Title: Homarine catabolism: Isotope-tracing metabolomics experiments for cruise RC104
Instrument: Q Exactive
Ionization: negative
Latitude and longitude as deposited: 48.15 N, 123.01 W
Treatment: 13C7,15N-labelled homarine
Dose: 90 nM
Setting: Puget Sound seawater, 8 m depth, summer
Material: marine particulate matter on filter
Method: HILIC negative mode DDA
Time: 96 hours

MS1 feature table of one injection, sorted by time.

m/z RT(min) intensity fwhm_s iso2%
212.132 4.11 3.6e4 20 -
61.036 4.11 3.3e4 10 -
61.026 4.11 1.7e4 9 -
219.080 4.11 1.4e4 19 -
178.026 4.14 1.4e4 14 -
96.976 4.16 7.5e4 224 -
161.045 4.16 1.8e4 26 -
160.971 4.16 1.5e4 12 -
153.055 4.18 3.2e4 31 -
112.015 4.18 3.0e4 9 -
169.928 4.18 2.7e4 28 -
173.081 4.18 1.4e4 22 -
85.998 4.18 1.4e4 64 -
167.931 4.20 7.9e4 146 -
157.051 4.20 4.1e4 8 -
159.029 4.20 3.2e4 21 -
97.028 4.20 2.5e4 16 -
138.055 4.20 2.1e4 22 -
135.066 4.20 1.7e4 28 -
165.077 4.20 1.6e4 26 -
146.035 4.20 1.6e4 13 -
131.070 4.20 1.3e4 20 -
118.040 4.23 4.6e4 20 -
159.067 4.23 3.3e4 26 -
302.025 4.23 3.1e4 14 -
98.965 4.23 1.4e4 8 -
145.051 4.25 9.0e4 21 -
61.017 4.25 7.2e4 7 -
171.067 4.25 4.2e4 9 -
212.017 4.25 3.7e4 18 -
186.078 4.25 3.4e4 15 -
190.894 4.25 1.9e4 17 -
149.046 4.25 1.4e4 34 -
158.934 4.27 1.8e4 47 -
141.000 4.29 6.7e4 13 -
84.044 4.29 1.5e4 28 -
61.115 4.31 9.0e4 17 -
211.279 4.31 5.1e4 27 -
109.065 4.31 2.5e4 29 -
217.119 4.34 4.0e4 51 -
